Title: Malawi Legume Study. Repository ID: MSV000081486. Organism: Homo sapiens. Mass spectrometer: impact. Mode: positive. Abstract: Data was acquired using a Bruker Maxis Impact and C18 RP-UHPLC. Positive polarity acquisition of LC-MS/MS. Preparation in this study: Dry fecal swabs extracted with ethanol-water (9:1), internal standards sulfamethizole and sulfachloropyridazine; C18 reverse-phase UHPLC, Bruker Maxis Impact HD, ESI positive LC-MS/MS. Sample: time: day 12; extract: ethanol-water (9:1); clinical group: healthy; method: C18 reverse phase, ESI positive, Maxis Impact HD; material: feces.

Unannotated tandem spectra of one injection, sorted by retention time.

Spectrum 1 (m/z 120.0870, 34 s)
120.087 100
113.972 4
103.064 16
78.993 14

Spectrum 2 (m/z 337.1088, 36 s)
337.107 100
319.075 6
316.925 5
316.107 7
312.114 9
306.954 6
301.086 7
298.989 5
294.138 7
280.066 6
249.082 5
242.029 6
226.958 4
224.919 7
205.073 10
201.165 7
194.923 5
179.028 5
167.096 9
165.968 6
165.043 7
164.074 8
154.090 5
131.033 6

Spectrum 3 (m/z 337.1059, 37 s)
337.110 100
335.170 11
334.855 5
334.303 4
333.014 5
331.217 9
326.819 6
323.936 8
315.752 4
311.035 5
308.023 6
307.881 4
300.100 6
289.967 5
287.086 4
275.029 4
257.103 6
256.870 4
249.077 4
222.958 6
209.987 8
209.076 5
193.002 4
148.074 8
140.075 15
136.062 6

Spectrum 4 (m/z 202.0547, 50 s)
202.056 25
197.017 7
177.996 6
176.001 5
160.964 7
155.110 5
140.110 8
137.990 8
124.037 5
122.099 100
119.980 36
114.063 5

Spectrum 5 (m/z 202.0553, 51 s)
202.057 25
184.976 4
176.980 4
164.915 4
160.999 5
158.968 3
156.064 3
141.110 3
140.112 9
140.035 7
137.967 5
134.989 4
123.107 8
122.100 100
119.980 8
89.071 4

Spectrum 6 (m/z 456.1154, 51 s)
436.808 5
435.106 15
433.101 100
415.090 9
414.119 7
353.018 8
352.967 6
351.020 22
348.981 6
334.013 6
307.986 7
302.015 7
295.063 5
292.964 9
292.900 5
290.064 5
286.958 5
268.946 21
254.040 7
250.930 13
250.753 5
208.995 6
204.956 10
200.067 8
190.988 14
189.974 17
188.990 25
187.034 9
186.955 8
171.962 41
170.980 19
170.016 6
153.956 10
152.968 11
135.943 25
111.125 7

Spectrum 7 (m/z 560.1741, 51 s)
512.070 5
498.079 2
493.012 2
383.109 6
382.121 4
381.113 19
353.024 2
351.004 4
346.074 6
301.161 3
221.081 2
220.066 23
203.061 6
202.055 100
140.113 3
122.099 28
83.093 8

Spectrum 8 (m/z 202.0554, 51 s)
202.054 27
193.129 4
187.124 4
185.976 3
185.090 3
184.973 4
184.096 6
184.075 5
178.117 3
163.118 5
146.007 3
141.110 5
140.105 13
137.991 5
124.090 4
123.101 4
122.099 100
121.932 4
119.979 30
119.013 4
115.066 3
97.086 6
96.045 3

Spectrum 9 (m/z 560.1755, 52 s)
477.550 3
472.049 3
434.108 4
422.141 3
398.077 3
383.118 6
382.105 3
381.112 41
379.242 4
378.333 3
378.289 3
358.032 3
351.937 5
351.033 4
350.035 3
347.059 3
346.076 3
341.952 3
302.154 3
301.156 5
290.086 4
272.051 6
234.994 3
232.925 5
225.977 3
221.069 4
220.064 43
218.022 3
203.060 7
202.056 100
181.060 3
170.983 3
140.110 6
122.100 32
119.979 9
83.091 7

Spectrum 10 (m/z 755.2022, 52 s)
596.148 17
595.146 27
594.153 100
578.144 17
576.141 45
546.111 8
545.617 10
536.293 9
517.133 9
512.065 9
463.555 11
455.098 9
451.101 8
434.106 9
433.104 43
433.072 12
421.887 9
415.100 17
353.143 13
351.024 34
333.331 9
333.011 18
291.977 10
286.959 10
270.939 11
268.945 68
268.918 20
250.936 29
207.985 8
189.977 8
188.987 18
170.977 30
152.967 17
135.942 10
100.119 61
83.094 19

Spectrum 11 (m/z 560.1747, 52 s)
494.082 3
489.064 2
464.081 3
445.114 2
433.118 3
416.002 3
398.074 5
387.106 3
383.132 2
383.098 3
382.171 2
382.112 3
381.118 28
368.440 3
346.071 3
337.809 2
298.068 3
268.944 2
250.925 2
222.067 3
220.136 3
220.066 35
220.034 6
204.049 4
203.054 12
202.056 100
198.123 3
197.099 3
180.074 2
179.006 3
140.113 2
122.099 36
119.975 4
117.076 3
84.097 6
83.093 7

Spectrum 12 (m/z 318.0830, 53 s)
314.083 10
313.078 19
311.040 13
299.075 12
296.071 9
295.064 44
295.031 12
293.030 18
291.072 7
290.128 7
290.058 43
277.057 10
273.062 7
272.048 100
254.954 7
254.044 31
236.021 7
218.020 13
202.009 9
189.972 9
173.994 8
172.046 15
171.958 14
170.030 20
168.016 7
156.868 10
154.037 17
153.952 10
145.999 8
142.985 13
135.953 9
117.933 10
114.977 7
113.972 7
107.146 8
88.049 7

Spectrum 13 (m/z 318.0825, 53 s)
313.073 21
312.041 10
311.039 27
296.070 9
295.068 100
294.031 9
293.030 19
291.952 7
290.061 57
285.169 6
277.317 7
277.062 10
275.055 7
274.004 7
273.054 13
272.051 58
254.043 37
236.028 11
219.024 8
218.013 6
213.948 7
197.064 9
189.973 7
188.043 19
173.133 7
172.048 17
171.964 14
170.029 11
169.013 7
168.981 7
168.018 15
149.066 6
146.981 7
135.941 21
124.997 13
117.928 13

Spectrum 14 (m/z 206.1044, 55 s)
206.101 6
201.063 7
192.107 5
190.033 4
189.080 15
188.075 100
181.984 5
181.958 5
168.876 7
162.012 6
159.096 12
147.073 8
146.064 39
144.086 21
143.082 7
141.984 4
135.958 6
132.084 8
131.008 6
118.071 4
115.055 8
81.041 4

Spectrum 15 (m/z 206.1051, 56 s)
197.017 3
190.078 3
189.078 13
188.074 100
186.959 3
177.071 4
177.028 4
163.065 3
160.079 5
159.093 8
158.087 5
147.070 8
146.066 27
146.045 4
144.086 8
143.077 3
142.073 3
132.088 7
132.013 5
131.078 4
118.072 12
115.061 4
112.106 4
112.013 4

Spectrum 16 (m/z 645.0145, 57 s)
645.016 100
641.512 23
635.689 28
632.838 24
617.894 26
599.455 22
591.616 21
585.675 21
571.039 23
557.227 19
542.029 26
522.936 21
522.026 20
517.366 20
514.507 26
511.507 34
498.029 27
459.912 22
431.997 20
398.079 36
398.041 19
395.320 18
391.188 17
386.050 23
384.031 18
383.899 21
357.237 20
304.142 33

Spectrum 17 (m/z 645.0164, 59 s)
645.020 100
602.026 48
598.134 42
564.247 98
530.093 71
520.024 48
517.150 38
506.016 35
486.998 42
484.812 42
478.493 40
469.130 50
459.821 44
456.078 50
434.174 54
425.109 48
412.007 42
411.897 35
401.220 33
370.165 67
332.818 60
330.008 67

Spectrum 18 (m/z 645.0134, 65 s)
645.011 100
627.776 27
623.025 22
588.325 24
576.635 27
570.206 25
542.913 42
539.034 23
530.824 22
519.855 39
513.901 32
488.003 20
487.313 52
468.508 25
458.052 20
427.917 35
410.191 24
406.976 23
387.990 23
356.059 30
337.196 32
337.103 22
321.058 57
292.911 28
228.881 67
137.068 34

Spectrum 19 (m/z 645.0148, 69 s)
645.007 100
588.221 41
568.423 62
559.804 46
553.254 52
549.320 36
531.024 46
522.778 30
503.078 46
489.392 50
482.728 29
474.885 30
454.995 61
448.440 62
446.490 48
429.481 36
417.987 39
407.060 46
398.079 66
375.074 30
374.948 36
363.999 36
327.066 32
315.019 43
308.915 46
259.028 38
221.019 79
205.102 38

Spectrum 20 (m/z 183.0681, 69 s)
183.066 22
180.931 4
177.986 3
166.067 4
165.060 100
165.034 4
164.991 4
161.976 5
160.996 8
159.974 29
154.998 4
141.964 3
140.110 5
138.100 8
137.065 55
131.978 11
123.050 31
119.053 9
113.972 13
97.975 21

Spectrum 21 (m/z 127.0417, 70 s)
127.044 100
114.038 9
110.017 7
105.009 8
102.977 14
84.966 22
82.020 8

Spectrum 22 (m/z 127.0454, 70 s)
127.045 100
117.967 8
108.051 7
97.994 5
91.963 6
86.959 9
84.967 73
84.075 5

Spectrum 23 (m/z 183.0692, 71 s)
183.072 6
177.987 6
166.061 7
165.181 2
165.060 100
162.061 5
161.976 3
160.975 10
159.973 23
159.912 3
150.036 3
146.019 2
141.962 13
137.065 52
137.032 2
133.994 3
132.988 3
129.063 3
124.051 4
123.051 6
116.981 3
115.986 7
113.973 3
109.036 3
97.975 17
81.077 3

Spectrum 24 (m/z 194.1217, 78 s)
194.125 100
176.997 10
172.044 12
170.978 6
167.034 11
164.994 6
157.036 8
156.892 6
150.096 7
147.959 7
147.004 11
139.985 6
137.068 8
135.052 40
125.000 11
89.066 6

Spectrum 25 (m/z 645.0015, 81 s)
645.010 100
624.022 32
623.067 33
620.979 23
602.030 33
601.060 38
577.777 26
576.645 23
559.370 30
552.554 26
551.863 25
542.147 40
520.047 25
483.276 38
447.134 26
415.086 25
338.396 60
338.325 41
328.701 42
321.938 38
321.385 29
253.983 22
235.956 38

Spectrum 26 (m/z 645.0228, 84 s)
645.018 100
604.556 23
596.623 21
584.971 30
578.770 29
568.194 36
567.889 21
567.298 39
543.940 30
542.862 28
540.193 33
527.454 21
522.060 39
508.044 21
490.100 25
464.453 36
463.551 25
444.033 26
428.168 22
421.206 38
401.778 30
357.237 20
347.878 30
337.841 28
314.922 22
306.985 25
289.017 22
190.797 20

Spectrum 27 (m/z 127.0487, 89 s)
116.009 17
102.979 46
99.077 15
99.011 19
97.039 24
84.967 100

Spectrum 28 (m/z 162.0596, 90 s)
162.060 100
160.039 4
151.044 3
151.029 4
148.036 3
147.916 2
145.053 2
145.000 2
144.046 6
137.032 2
136.961 2
134.062 3
133.058 2
117.984 4
116.054 5
116.029 3

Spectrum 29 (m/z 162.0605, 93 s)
162.058 100
153.033 2
149.052 2
145.057 3
145.010 3
144.051 18
140.021 3
139.985 2
135.120 2
134.068 6
132.979 2
129.056 3
127.083 2
116.054 13
89.046 2

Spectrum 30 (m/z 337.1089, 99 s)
337.106 100
328.940 7
325.061 7
313.204 6
303.138 5
300.041 9
299.970 7
296.978 10
286.017 6
283.939 6
282.024 14
272.005 7
248.037 7
248.006 6
228.056 7
224.046 7
220.108 5
220.001 8
219.017 5
201.081 6
200.005 5
194.068 6
182.080 5
181.023 4
162.058 8
133.046 9

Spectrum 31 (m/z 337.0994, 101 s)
331.235 41
331.021 41
327.963 43
324.107 100
323.205 57
313.908 51
300.041 39
282.027 51
276.093 49
271.050 47
266.886 31
261.059 33
211.139 39
211.113 63
210.084 69
201.005 47
181.075 33
145.104 35
83.030 37

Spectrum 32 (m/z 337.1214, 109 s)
335.157 38
331.230 62
301.091 67
296.878 67
286.021 48
272.926 43
264.002 100
261.164 40
256.972 62
250.942 52
242.176 79
234.133 43
225.043 55
221.061 76
218.911 38
215.033 40
211.972 67
173.016 62
130.072 43
83.022 64

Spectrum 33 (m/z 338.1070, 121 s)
338.110 100
331.231 17
331.167 21
320.965 25
314.921 24
313.955 17
309.215 33
308.169 26
299.032 27
283.073 19
236.000 29
234.160 19
223.003 20
213.091 25
206.930 24
186.057 24
170.885 35
168.909 17
141.080 44
117.006 24

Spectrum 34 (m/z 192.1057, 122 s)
192.105 100
190.073 5
185.973 9
171.062 7
167.976 5
165.071 5
164.058 7
156.980 5
141.976 4
139.020 5
135.048 14
134.981 5
133.109 4
107.056 10
83.087 7
79.065 11

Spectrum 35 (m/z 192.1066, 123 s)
192.107 100
190.050 6
178.136 4
170.981 4
170.107 9
169.964 6
169.040 5
168.984 8
150.070 5
147.064 4
146.070 5
141.985 8
139.990 7
135.052 10
133.110 5
133.071 5
125.989 5
121.106 6
95.088 5

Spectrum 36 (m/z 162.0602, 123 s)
162.058 100
147.952 5
144.047 14
140.036 11
136.032 12
132.975 5
116.971 9
105.029 6
102.057 9
100.017 6
84.952 5

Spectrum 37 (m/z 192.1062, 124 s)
192.105 100
189.133 6
185.044 10
181.025 8
180.012 7
178.073 5
170.067 8
169.043 6
168.987 5
167.978 9
150.093 10
149.972 6
147.067 6
146.065 31
140.033 6
135.050 17
135.030 7
116.973 8
98.002 7

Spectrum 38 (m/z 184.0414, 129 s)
184.042 100
179.957 6
174.988 4
167.019 4
162.012 10
159.975 28
147.986 4
141.964 10
125.993 5
115.985 5
113.967 5
110.110 7
97.111 9

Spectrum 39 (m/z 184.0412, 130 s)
184.039 100
177.980 8
160.041 4
159.965 8
148.036 8
147.055 6
142.977 6
141.967 13
131.977 12
84.957 4

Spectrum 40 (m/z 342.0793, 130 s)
323.949 8
323.217 5
319.885 9
313.205 7
306.978 8
298.185 11
297.009 7
282.068 11
271.061 9
271.024 7
264.012 6
261.759 7
254.034 6
252.114 6
251.994 4
248.893 7
237.136 8
236.027 15
235.158 8
231.141 5
221.154 11
218.020 5
217.972 4
217.049 7
208.051 8
208.026 6
202.044 12
195.025 6
193.992 6
187.069 7
184.043 100
176.137 5
162.059 47
160.996 6
121.113 5
110.032 8
